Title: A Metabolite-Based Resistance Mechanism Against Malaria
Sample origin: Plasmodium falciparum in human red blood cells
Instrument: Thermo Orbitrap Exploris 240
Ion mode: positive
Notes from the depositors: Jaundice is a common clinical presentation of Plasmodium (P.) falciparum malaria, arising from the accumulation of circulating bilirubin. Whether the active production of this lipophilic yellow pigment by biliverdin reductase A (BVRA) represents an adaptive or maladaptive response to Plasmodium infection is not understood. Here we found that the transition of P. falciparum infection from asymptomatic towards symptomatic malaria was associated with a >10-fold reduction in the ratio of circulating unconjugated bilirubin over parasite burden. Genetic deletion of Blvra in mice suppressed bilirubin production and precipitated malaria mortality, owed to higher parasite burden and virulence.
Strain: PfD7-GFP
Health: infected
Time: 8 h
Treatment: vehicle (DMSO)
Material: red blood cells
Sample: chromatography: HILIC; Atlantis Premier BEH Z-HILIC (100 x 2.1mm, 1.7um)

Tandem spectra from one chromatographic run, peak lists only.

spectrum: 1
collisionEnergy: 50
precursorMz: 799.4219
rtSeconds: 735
mz: [110.071,84.081,86.097,120.081,221.751,749.253,300.083,123.934]
i: [10000,6768,5674,4126,3357,3015,2961,2590]

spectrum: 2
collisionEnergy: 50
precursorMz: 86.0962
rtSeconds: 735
mz: [86.097]
i: [10000]

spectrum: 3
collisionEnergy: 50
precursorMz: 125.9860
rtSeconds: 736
mz: [108.044,84.960,66.433,85.572,97.726,118.438,83.596,45.781,107.652]
i: [10000,4885,4666,4534,4495,4221,4148,4126,3994]

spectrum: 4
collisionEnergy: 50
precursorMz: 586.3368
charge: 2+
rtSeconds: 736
mz: [648.554,138.519,221.948,130.503]
i: [10000,8706,8369,8130]

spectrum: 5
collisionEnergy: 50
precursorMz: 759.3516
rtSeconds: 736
mz: [110.072,86.096,124.917]
i: [10000,8071,4590]

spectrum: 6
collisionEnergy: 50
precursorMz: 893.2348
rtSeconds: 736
mz: [110.071,120.081,178.215,129.102]
i: [10000,3003,2341,2189]

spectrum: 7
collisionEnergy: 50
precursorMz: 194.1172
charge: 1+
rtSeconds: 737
mz: [135.044,194.118,58.065,107.050,46.918]
i: [10000,8667,3455,3066,935]

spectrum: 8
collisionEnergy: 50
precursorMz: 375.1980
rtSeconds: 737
mz: [375.195,116.071,70.065,203.150,358.177,155.057,333.012]
i: [10000,9727,8784,8418,8164,6943,6133]

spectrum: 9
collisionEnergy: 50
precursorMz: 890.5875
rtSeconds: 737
mz: [767.433,550.303]
i: [10000,8816]

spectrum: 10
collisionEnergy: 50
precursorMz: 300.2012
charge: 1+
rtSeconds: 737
mz: [162.189,125.099,95.815,130.258,61.570]
i: [10000,9097,9033,8584,8560]

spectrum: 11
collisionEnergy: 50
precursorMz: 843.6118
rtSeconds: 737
mz: [110.071,278.997,131.016]
i: [10000,2708,2585]

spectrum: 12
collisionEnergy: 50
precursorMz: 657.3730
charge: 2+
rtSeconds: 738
mz: [208.437,162.291]
i: [10000,9575]

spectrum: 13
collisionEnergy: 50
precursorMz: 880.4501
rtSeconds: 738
mz: [474.925,776.709,561.525,122.880]
i: [10000,9268,9014,8281]

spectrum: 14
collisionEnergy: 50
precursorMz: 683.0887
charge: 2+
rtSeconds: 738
mz: [445.950,314.874,391.280,173.153,163.780,198.435]
i: [10000,9526,8433,8110,7681,7676]

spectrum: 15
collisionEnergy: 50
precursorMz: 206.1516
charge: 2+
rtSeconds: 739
mz: [206.152,58.065,84.081,70.065,60.081,54.627,172.877,115.596]
i: [10000,4255,2349,1396,1086,1035,1016,864]

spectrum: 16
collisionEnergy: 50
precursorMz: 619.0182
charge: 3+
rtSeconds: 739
mz: [1031.507,912.778,151.130]
i: [10000,9965,9169]

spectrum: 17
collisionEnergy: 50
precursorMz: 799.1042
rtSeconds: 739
mz: [110.072,86.097,237.795,190.060,583.111,435.262,331.882,307.151]
i: [10000,5098,4045,3618,3557,3462,3333,3225]

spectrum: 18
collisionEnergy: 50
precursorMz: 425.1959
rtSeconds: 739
mz: [278.143,219.071,175.661,291.119,122.372,102.270]
i: [10000,8218,6182,5869,5840,5254]

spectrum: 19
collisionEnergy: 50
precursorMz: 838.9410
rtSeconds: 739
mz: [228.430,737.682,199.987,225.458,294.399,264.169]
i: [10000,5557,5322,5020,4912,4846]

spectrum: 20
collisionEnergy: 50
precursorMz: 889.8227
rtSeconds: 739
mz: [110.072,120.081,93.045,100.491]
i: [10000,3792,2749,2578]

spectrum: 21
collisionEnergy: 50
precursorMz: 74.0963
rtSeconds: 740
mz: [74.096,46.065]
i: [10000,1089]

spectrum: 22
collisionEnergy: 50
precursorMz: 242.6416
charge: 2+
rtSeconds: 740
mz: [84.081,58.065,88.039,240.171,306.217,134.045,242.641,153.613,67.054,369.252]
i: [10000,6587,6421,5938,3711,2554,2357,2067,1975,1951]

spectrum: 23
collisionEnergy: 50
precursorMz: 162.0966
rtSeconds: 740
mz: [115.088,162.097,87.074,100.077,98.061,86.066]
i: [10000,1093,995,845,673,338]

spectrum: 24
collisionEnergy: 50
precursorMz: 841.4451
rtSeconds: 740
mz: [571.092]
i: [10000]

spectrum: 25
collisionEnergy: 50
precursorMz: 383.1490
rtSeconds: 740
mz: [127.032,108.056,339.160,280.087,181.823,66.005,204.096]
i: [10000,9233,8789,6982,5571,5522,5454]

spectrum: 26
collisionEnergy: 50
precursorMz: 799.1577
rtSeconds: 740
mz: [110.072,84.081,120.080,86.096,180.902]
i: [10000,6914,4490,4277,2961]

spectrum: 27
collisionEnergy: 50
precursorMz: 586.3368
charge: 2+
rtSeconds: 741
mz: [185.165,129.102,480.262,872.482,436.749,157.098,671.598,431.665,150.879]
i: [10000,9424,4172,4153,4055,3835,3774,3518,3020]

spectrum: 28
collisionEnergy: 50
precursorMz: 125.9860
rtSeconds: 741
mz: [108.044,120.012,59.943]
i: [10000,7020,5696]

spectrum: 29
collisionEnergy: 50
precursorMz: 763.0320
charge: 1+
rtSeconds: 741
mz: [136.062,223.872,610.090,103.077]
i: [10000,5225,5103,5068]

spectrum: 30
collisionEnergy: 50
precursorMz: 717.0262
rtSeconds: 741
mz: [136.062,287.958,535.958,250.095,120.064,113.112]
i: [10000,6597,6182,5264,4790,4373]

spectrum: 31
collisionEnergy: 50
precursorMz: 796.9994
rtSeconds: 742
mz: [427.787]
i: [10000]

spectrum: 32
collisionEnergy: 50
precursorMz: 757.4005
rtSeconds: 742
mz: [86.096,110.071,84.081,650.512,129.102,722.542]
i: [10000,9395,7866,4966,4485,4395]

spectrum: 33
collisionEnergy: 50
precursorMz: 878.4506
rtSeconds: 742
mz: [110.071,609.319,183.877,462.315,104.092]
i: [10000,6924,6362,6108,6030]

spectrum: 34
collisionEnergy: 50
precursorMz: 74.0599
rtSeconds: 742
mz: [46.065,74.060]
i: [10000,571]

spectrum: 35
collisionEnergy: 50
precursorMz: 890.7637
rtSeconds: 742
mz: [887.127,784.196,657.954]
i: [10000,8677,8228]

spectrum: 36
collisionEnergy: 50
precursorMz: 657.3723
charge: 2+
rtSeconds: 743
mz: [760.164,276.308,459.643]
i: [10000,9160,8438]

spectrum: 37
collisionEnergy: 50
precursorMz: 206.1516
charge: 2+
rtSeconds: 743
mz: [206.152,84.081,58.065,70.065,241.155,59.567,85.322,156.454]
i: [10000,3137,2437,1266,796,790,728,641]

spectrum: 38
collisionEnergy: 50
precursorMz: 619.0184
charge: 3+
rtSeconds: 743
mz: [1790.916,454.350,271.847]
i: [10000,8843,7100]

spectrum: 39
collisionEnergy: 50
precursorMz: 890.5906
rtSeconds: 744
mz: [862.581,588.149]
i: [10000,9512]

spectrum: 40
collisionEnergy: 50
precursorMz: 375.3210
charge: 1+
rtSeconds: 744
mz: [143.009,312.346,111.888,62.049]
i: [10000,9341,9185,9058]

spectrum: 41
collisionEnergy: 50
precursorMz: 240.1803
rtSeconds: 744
mz: [116.678,176.229,68.202,204.885,213.067,113.447]
i: [10000,9961,9883,9771,9570,9185]

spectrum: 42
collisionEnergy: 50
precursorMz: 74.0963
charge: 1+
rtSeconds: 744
mz: [74.096,46.065]
i: [10000,981]

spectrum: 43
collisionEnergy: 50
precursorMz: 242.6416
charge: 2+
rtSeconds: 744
mz: [84.081,58.065,88.039,240.171,306.217,153.612,242.642,185.128,67.054,134.045]
i: [10000,6895,6289,5659,3613,2581,2312,2179,2168,2079]

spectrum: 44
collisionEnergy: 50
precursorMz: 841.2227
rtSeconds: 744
mz: [654.352,831.333,665.948]
i: [10000,9014,7446]

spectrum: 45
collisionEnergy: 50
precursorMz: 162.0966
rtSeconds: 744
mz: [115.088,87.074,69.783,44.460]
i: [10000,1583,1245,1218]

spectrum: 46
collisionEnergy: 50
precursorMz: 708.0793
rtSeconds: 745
mz: [111.638,78.835,103.301,103.257]
i: [10000,9443,9272,8398]

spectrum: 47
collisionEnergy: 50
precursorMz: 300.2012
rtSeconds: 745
mz: [228.424,194.852,96.129]
i: [10000,8672,7422]

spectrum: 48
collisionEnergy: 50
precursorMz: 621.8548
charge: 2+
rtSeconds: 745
mz: [548.415,741.794,450.981,635.914,627.044]
i: [10000,9570,9448,9341,8936]

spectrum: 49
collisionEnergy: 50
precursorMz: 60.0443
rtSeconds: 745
mz: [60.044,43.018,42.034,55.376,53.999]
i: [10000,3569,208,100,96]

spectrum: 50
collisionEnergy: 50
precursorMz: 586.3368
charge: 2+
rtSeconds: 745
mz: [185.165,129.103,436.744,169.098,213.160,983.166,157.097,702.895,130.086,317.108]
i: [10000,9268,5288,4680,4573,4553,4548,4336,4265,4124]

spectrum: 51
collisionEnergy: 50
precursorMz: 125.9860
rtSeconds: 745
mz: [108.045,56.947,84.960]
i: [10000,5093,4629]

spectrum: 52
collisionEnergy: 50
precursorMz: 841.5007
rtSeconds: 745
mz: [657.993]
i: [10000]

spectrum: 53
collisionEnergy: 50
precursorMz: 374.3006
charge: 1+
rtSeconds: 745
mz: [66.936,102.442,140.176,68.551,67.592]
i: [10000,9370,9287,9077,8237]

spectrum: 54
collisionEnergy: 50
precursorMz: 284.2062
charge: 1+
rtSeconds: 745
mz: [89.854,220.385,125.275,109.387,103.527,88.610]
i: [10000,9258,8984,8418,8174,7876]

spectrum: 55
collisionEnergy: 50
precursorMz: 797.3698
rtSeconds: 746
mz: [708.367,505.295]
i: [10000,9372]

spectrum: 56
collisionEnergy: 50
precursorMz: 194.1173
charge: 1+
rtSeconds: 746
mz: [135.044,194.117,58.065,107.049,66.921]
i: [10000,5298,3132,2869,886]

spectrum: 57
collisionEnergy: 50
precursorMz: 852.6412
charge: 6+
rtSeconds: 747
mz: [2318.608,2203.612]
i: [10000,9771]

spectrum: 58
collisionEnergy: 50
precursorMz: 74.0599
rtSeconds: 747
mz: [46.065,74.060]
i: [10000,486]

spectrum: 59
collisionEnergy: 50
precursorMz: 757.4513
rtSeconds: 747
mz: [110.072,84.081,120.081,86.096,129.103,625.907,310.211]
i: [10000,6592,4741,4167,2896,2737,2615]

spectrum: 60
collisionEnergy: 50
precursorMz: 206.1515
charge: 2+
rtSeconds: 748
mz: [206.153,84.081,58.065,70.065,50.141,58.997,98.522,175.131,130.296,64.553]
i: [10000,3921,3101,2212,1515,1487,1476,1351,1342,1338]
